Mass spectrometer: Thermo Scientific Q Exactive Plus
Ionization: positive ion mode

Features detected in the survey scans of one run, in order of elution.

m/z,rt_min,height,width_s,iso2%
105.9628,0.68,6.3e5,5,-
107.9598,0.68,5.6e5,4,-
129.5760,0.69,3.8e6,3,-
159.1491,0.69,2.3e6,2,-
276.1553,0.69,2.0e6,3,-
272.1419,0.69,1.5e6,3,-
138.5813,0.69,1.3e6,4,-
101.5629,0.69,9.2e5,3,-
235.1649,0.69,8.4e5,3,-
218.1500,0.69,8.1e5,3,-
167.0919,0.69,7.4e5,3,-
234.1812,0.69,7.0e5,4,-
161.1284,0.70,4.4e6,4,-
148.1098,0.70,4.3e6,3,-
201.0718,0.70,3.8e6,2,-
262.1397,0.70,2.9e6,3,-
145.0971,0.70,2.8e6,3,-
309.1654,0.70,1.9e6,6,-
174.1182,0.70,1.8e6,2,-
112.0756,0.70,1.6e6,2,-
131.5735,0.70,1.3e6,3,-
173.1648,0.70,5.7e5,4,-
168.0768,0.71,4.4e6,3,-
182.0924,0.71,3.3e6,4,-
171.0530,0.71,2.6e6,3,-
160.0843,0.71,1.8e6,4,-
176.1162,0.71,1.5e6,4,-
157.0740,0.71,9.1e5,2,-
232.1054,0.71,8.4e5,7,-
224.1322,0.71,7.8e5,3,-
170.0923,0.71,7.2e5,4,-
182.1021,0.71,5.7e5,4,-
83.0606,0.71,5.2e5,2,-
194.0326,0.72,4.1e6,4,-
169.0945,0.72,2.8e6,3,-
169.0974,0.74,2.8e6,5,-
357.1167,0.74,2.6e6,3,-
324.0955,0.74,2.6e6,3,-
386.2507,0.74,2.0e6,3,-
234.1213,0.74,2.0e6,3,-
86.9087,0.74,2.0e6,3,-
114.5889,0.74,1.5e6,3,-
152.0706,0.74,1.2e6,6,-
122.0704,0.74,1.2e6,5,-
260.1969,0.74,1.0e6,4,-
106.0756,0.74,9.2e5,3,-
122.0811,0.74,4.7e5,3,-
106.5733,0.75,3.1e6,4,-
241.0311,0.75,2.9e6,5,-
240.0978,0.75,2.8e6,4,-
122.5863,0.75,2.6e6,4,-
202.1913,0.75,2.0e6,3,-
109.0760,0.75,1.6e6,4,-
99.5837,0.75,1.5e6,3,-
305.1342,0.76,4.3e6,6,-
333.1656,0.76,4.1e6,3,-
335.1558,0.76,3.5e6,4,-
233.1245,0.76,3.3e6,3,-
319.1503,0.76,3.2e6,4,-
303.1550,0.76,3.0e6,4,-
259.1291,0.76,2.4e6,4,-
150.0760,0.76,2.1e6,4,-
481.2135,0.76,2.1e6,6,-
337.1715,0.76,1.9e6,6,-
289.1394,0.76,1.8e6,3,-
191.1389,0.76,1.7e6,3,-
107.0531,0.76,1.5e6,2,-
177.1231,0.76,1.4e6,3,-
342.1393,0.76,1.4e6,11,-
180.0866,0.76,1.3e6,6,-
336.1398,0.76,1.3e6,5,-
205.1546,0.76,1.2e6,9,-
323.1449,0.76,9.7e5,8,-
248.0877,0.76,9.4e5,3,-
224.0764,0.76,9.2e5,4,-
349.1606,0.76,9.0e5,3,-
221.0769,0.76,7.5e5,3,-
312.1287,0.76,6.2e5,5,-
504.1916,0.76,5.4e5,7,-
259.1400,0.77,4.5e6,4,-
317.1454,0.77,3.6e6,3,-
198.0849,0.77,3.4e6,3,-
105.0739,0.77,3.2e6,4,-
255.1339,0.77,3.2e6,2,-
170.0423,0.77,2.8e6,2,-
191.0662,0.77,2.7e6,3,-
262.1034,0.77,2.7e6,7,-
98.0601,0.77,2.6e6,3,-
391.1707,0.77,2.4e6,3,-
273.1444,0.77,2.0e6,4,-
91.0520,0.77,2.0e6,3,-
348.1288,0.77,1.8e6,3,-
177.1001,0.77,1.4e6,3,-
239.0585,0.77,1.3e6,2,-
173.0558,0.77,1.1e6,8,-
125.0709,0.77,1.0e6,4,-
238.0921,0.77,8.8e5,7,-
338.1556,0.77,8.0e5,4,-
111.0552,0.77,7.5e5,6,-
326.1443,0.77,7.1e5,6,-
224.1129,0.77,6.8e5,5,-
338.1444,0.77,6.4e5,5,-
358.1008,0.77,6.3e5,3,-
470.1864,0.77,6.2e5,3,-
219.0266,0.78,4.4e6,3,-
85.0479,0.78,4.0e6,3,-
178.0710,0.78,3.9e6,4,-
273.1555,0.78,3.2e6,2,-
177.0869,0.78,3.2e6,3,-
252.1078,0.78,3.2e6,3,-
291.1185,0.78,3.0e6,3,-
213.1233,0.78,2.9e6,3,-
282.1186,0.78,2.8e6,6,-
149.0577,0.78,2.3e6,3,-
428.1761,0.78,2.3e6,4,-
432.1710,0.78,2.2e6,3,-
352.1601,0.78,2.0e6,3,-
157.0972,0.78,2.0e6,2,-
308.1339,0.78,2.0e6,7,-
234.1084,0.78,2.0e6,3,-
85.0285,0.78,1.8e6,6,-
243.1339,0.78,1.7e6,3,-
204.0977,0.78,1.6e6,4,-
101.0710,0.78,1.5e6,3,-
652.2290,0.78,1.5e6,3,-
233.0059,0.78,1.4e6,3,-
462.1816,0.78,1.4e6,3,-
296.1340,0.78,1.2e6,4,-
271.1287,0.78,1.1e6,7,-
254.1135,0.78,1.0e6,3,-
136.5895,0.78,9.7e5,4,-
309.1192,0.78,9.7e5,3,-
400.1451,0.78,8.2e5,4,-
188.0666,0.78,7.3e5,3,-
194.1024,0.78,7.2e5,3,-
208.0815,0.78,7.0e5,4,-
217.0820,0.78,6.9e5,4,-
368.1552,0.78,6.9e5,3,-
378.1758,0.78,6.8e5,3,-
448.1661,0.78,6.7e5,3,-
391.1822,0.78,5.5e5,5,-
171.1128,0.78,5.3e5,4,-
295.1498,0.78,4.9e5,7,-
157.0608,0.79,2.9e6,3,-
234.0973,0.79,2.9e6,5,-
127.0501,0.79,2.6e6,2,-
236.1129,0.79,2.5e6,4,-
112.9998,0.79,2.5e6,7,-
187.0712,0.79,2.3e6,3,-
127.0685,0.79,1.8e6,4,-
206.0659,0.79,1.5e6,3,-
221.1132,0.79,1.3e6,3,-
418.1552,0.79,1.1e6,4,-
160.0604,0.79,1.0e6,9,-
543.1317,0.79,9.7e5,3,-
476.1607,0.79,9.5e5,3,-
293.1341,0.79,9.3e5,3,-
129.0658,0.79,7.3e5,4,-
273.1083,0.79,7.0e5,3,-
218.1136,0.79,6.2e5,3,-
343.1236,0.79,6.0e5,3,-
340.1241,0.79,4.7e5,3,-
263.0873,0.81,4.0e6,4,-
280.1028,0.81,2.8e6,3,-
220.0817,0.81,2.7e6,8,-
292.1026,0.81,2.7e6,3,-
288.1078,0.81,2.5e6,4,-
202.0709,0.81,2.4e6,3,-
171.0764,0.81,2.0e6,3,-
269.1132,0.81,2.0e6,3,-
258.0974,0.81,1.3e6,5,-
360.1497,0.81,1.2e6,6,-
191.1025,0.81,1.1e6,7,-
264.1078,0.81,8.5e5,6,-
278.1235,0.82,4.3e6,4,-
201.0869,0.82,4.3e6,2,-
260.0531,0.82,4.1e6,4,-
144.0655,0.82,2.7e6,4,-
384.1498,0.82,2.3e6,4,-
259.0925,0.82,2.0e6,3,-
486.1815,0.82,1.4e6,4,-
324.1286,0.82,1.3e6,4,-
337.1604,0.82,1.1e6,6,-
306.1184,0.82,8.0e5,7,-
414.1601,0.82,7.9e5,5,-
256.0816,0.83,2.8e6,3,-
272.1127,0.83,2.6e6,4,-
202.1073,0.83,1.7e6,4,-
306.1293,0.83,1.5e6,3,-
83.0493,0.83,1.5e6,3,-
140.0705,0.83,1.5e6,4,-
263.1237,0.83,1.3e6,3,-
234.1336,0.83,1.3e6,4,-
82.0653,0.83,1.1e6,4,-
351.1760,0.83,9.5e5,7,-
232.0816,0.83,9.0e5,5,-
325.1132,0.83,7.4e5,5,-
96.0443,0.83,7.3e5,6,-
261.1084,0.83,6.7e5,4,-
274.0920,0.84,4.3e6,5,-
256.1291,0.84,4.3e6,3,-
174.1237,0.84,4.2e6,2,-
177.0870,0.84,4.1e6,3,-
240.0866,0.84,4.1e6,2,-
176.1281,0.84,4.1e6,4,-
220.1180,0.84,4.0e6,3,-
259.1289,0.84,4.0e6,3,-
216.0979,0.84,3.9e6,3,-
158.0812,0.84,3.9e6,3,-
226.1074,0.84,3.8e6,3,-
262.1285,0.84,3.7e6,3,-
173.1397,0.84,3.6e6,2,-
321.1653,0.84,3.6e6,2,-
172.0968,0.84,3.6e6,4,-
102.0913,0.84,3.5e6,3,-
261.1444,0.84,3.4e6,3,-
158.0924,0.84,3.4e6,3,-
290.1345,0.84,3.3e6,3,-
318.1295,0.84,3.3e6,3,-
168.1131,0.84,3.3e6,2,-
289.1393,0.84,3.2e6,3,-
260.1240,0.84,3.2e6,3,-
188.1280,0.84,3.2e6,3,-
302.1347,0.84,3.1e6,3,-
200.1029,0.84,3.0e6,2,-
248.1241,0.84,3.0e6,3,-
95.0491,0.84,3.0e6,2,-
215.1027,0.84,3.0e6,3,-
239.1389,0.84,3.0e6,3,-
201.1233,0.84,2.9e6,2,-
256.1181,0.84,2.8e6,3,-
255.1339,0.84,2.7e6,3,-
142.0862,0.84,2.7e6,3,-
218.1387,0.84,2.6e6,3,-
316.1502,0.84,2.6e6,3,-
274.1032,0.84,2.5e6,3,-
284.0987,0.84,2.5e6,3,-
241.1546,0.84,2.5e6,2,-
303.1186,0.84,2.5e6,3,-
276.1553,0.84,2.4e6,3,-
222.0876,0.84,2.3e6,3,-
246.1448,0.84,2.3e6,2,-
290.1235,0.84,2.3e6,3,-
188.1155,0.84,2.3e6,2,-
232.1180,0.84,2.3e6,3,-
212.0917,0.84,2.3e6,3,-
168.0655,0.84,2.3e6,5,-
172.0604,0.84,2.3e6,4,-
304.1393,0.84,2.3e6,3,-
277.1393,0.84,2.3e6,3,-
280.1389,0.84,2.2e6,3,-
321.1292,0.84,2.2e6,3,-
258.1085,0.84,2.1e6,3,-
244.2020,0.84,2.1e6,2,-
226.0711,0.84,2.1e6,2,-
330.1545,0.84,2.1e6,2,-
300.1190,0.84,2.1e6,2,-
291.1549,0.84,2.1e6,3,-
434.1889,0.84,2.0e6,3,-
250.1285,0.84,2.0e6,6,-
307.1497,0.84,2.0e6,3,-
214.0820,0.84,2.0e6,3,-
198.0761,0.84,2.0e6,2,-
288.1917,0.84,2.0e6,2,-
226.1549,0.84,1.9e6,2,-
228.0979,0.84,1.9e6,3,-
243.1452,0.84,1.9e6,2,-
184.0604,0.84,1.9e6,5,-
226.1186,0.84,1.9e6,2,-
240.1230,0.84,1.9e6,3,-
296.0988,0.84,1.8e6,3,-
195.1129,0.84,1.8e6,2,-
155.0815,0.84,1.8e6,3,-
274.1396,0.84,1.8e6,3,-
212.1028,0.84,1.8e6,2,-
224.0917,0.84,1.8e6,3,-
254.1244,0.84,1.8e6,2,-
304.1502,0.84,1.7e6,13,-
170.0812,0.84,1.7e6,3,-
227.1391,0.84,1.7e6,3,-
268.1037,0.84,1.7e6,3,-
146.1307,0.84,1.7e6,3,-
194.1174,0.84,1.7e6,2,-
210.0759,0.84,1.6e6,2,-
361.1714,0.84,1.6e6,2,-
257.1131,0.84,1.6e6,2,-
275.1238,0.84,1.5e6,3,-
224.1282,0.84,1.5e6,2,-
272.1239,0.84,1.5e6,4,-
112.0869,0.84,1.5e6,2,-
226.0822,0.84,1.5e6,4,-
348.1763,0.84,1.5e6,7,-
258.1448,0.84,1.5e6,3,-
286.1287,0.84,1.4e6,2,-
316.1392,0.84,1.4e6,3,-
276.1443,0.84,1.4e6,3,-
468.1705,0.84,1.4e6,3,-
248.1132,0.84,1.4e6,7,-
244.0812,0.84,1.4e6,4,-
232.1291,0.84,1.4e6,2,-
342.1660,0.84,1.3e6,2,-
294.1183,0.84,1.3e6,3,-
264.0902,0.84,1.3e6,3,-
246.0975,0.84,1.3e6,3,-
209.1284,0.84,1.3e6,3,-
297.1443,0.84,1.3e6,2,-
254.0770,0.84,1.2e6,2,-
97.0284,0.84,1.2e6,6,-
216.1231,0.84,1.2e6,3,-
257.1495,0.84,1.2e6,3,-
242.1134,0.84,1.2e6,8,-
315.1550,0.84,1.1e6,5,-
270.0973,0.84,1.1e6,3,-
334.1242,0.84,1.1e6,3,-
199.1075,0.84,1.1e6,3,-
197.0921,0.84,1.1e6,3,-
241.1183,0.84,1.1e6,6,-
260.1131,0.84,1.0e6,4,-
403.1708,0.84,1.0e6,2,-
196.0962,0.84,1.0e6,6,-
185.0920,0.84,1.0e6,3,-
200.0917,0.84,9.9e5,3,-
285.1443,0.84,9.7e5,6,-
329.1704,0.84,9.3e5,2,-
386.1653,0.84,9.1e5,7,-
126.0548,0.84,8.7e5,4,-
299.1602,0.84,8.4e5,4,-
196.0604,0.84,8.3e5,3,-
158.1176,0.84,7.6e5,5,-
99.0440,0.84,7.4e5,7,-
428.1221,0.84,6.8e5,4,-
233.1133,0.85,4.5e6,3,-
272.1855,0.85,4.0e6,3,-
190.0710,0.85,3.7e6,5,-
114.0549,0.85,2.3e6,9,-
294.1547,0.85,1.4e6,6,-
359.1925,0.85,1.0e6,3,-
426.1608,0.85,8.2e5,5,-
183.1128,0.85,7.2e5,4,-
98.9842,0.86,7.3e5,8,-
94.0451,0.89,1.1e6,5,-
151.0354,0.89,7.2e5,7,-
128.0191,0.89,5.9e5,6,-
362.1919,0.89,5.4e5,4,-
279.1339,0.90,3.3e6,5,-
300.1595,0.90,3.3e6,5,-
242.0426,0.90,2.3e6,7,-
282.1912,0.90,2.2e6,3,-
335.1811,0.90,1.5e6,4,-
268.1407,0.90,1.2e6,4,-
255.1452,0.90,1.2e6,5,-
173.1649,0.90,1.1e6,5,-
87.0935,0.90,8.3e5,5,-
293.1167,0.90,7.7e5,5,-
238.1186,0.90,7.5e5,6,-
264.1443,0.90,6.0e5,10,-
330.1659,0.90,5.0e5,5,-
247.1116,0.90,4.8e5,5,-
148.1160,0.90,4.7e5,6,-
151.0965,0.92,2.7e6,5,-
189.0525,0.92,1.1e6,5,-
296.1704,0.92,9.5e5,3,-
318.1660,0.92,9.4e5,9,-
168.1232,0.92,8.6e5,5,-
474.1730,0.92,5.8e5,6,-
456.2073,0.92,4.8e5,3,-
173.0784,0.92,4.8e5,3,-
218.1581,0.92,4.7e5,3,-
272.1285,0.93,1.8e6,7,-
140.0343,0.93,1.4e6,7,-
203.0316,0.93,8.9e5,5,-
213.0870,0.93,7.7e5,7,-
86.0603,0.94,3.9e6,9,-
267.1704,0.94,9.8e5,8,-
279.1011,0.95,6.4e5,8,-
174.1490,0.97,3.5e6,6,-
168.0293,0.98,7.6e5,10,-
191.0915,0.98,6.4e5,8,-
195.1228,0.99,1.6e6,10,-
99.5123,0.99,7.7e5,16,-
113.9638,1.02,2.2e6,17,-
103.0543,1.02,5.1e5,9,-
98.5121,1.03,4.0e6,13,-
182.0293,1.03,1.3e6,10,-
110.0201,1.03,8.3e5,9,-
172.9772,1.15,1.5e6,17,-
128.9508,1.19,8.1e5,16,-
141.9587,1.24,1.2e6,17,-
182.9853,1.24,7.1e5,19,38
159.9693,1.24,6.5e5,15,-
190.1438,1.25,1.8e6,4,-
121.0317,1.25,7.9e5,21,-
222.1123,1.26,6.5e5,2,-
131.0339,1.27,4.5e6,3,-
186.0873,1.27,4.4e6,3,-
224.1281,1.27,4.4e6,2,-
212.1393,1.27,4.3e6,4,-
177.0870,1.27,4.0e6,4,-
226.1438,1.27,3.9e6,2,-
188.0917,1.27,3.8e6,3,-
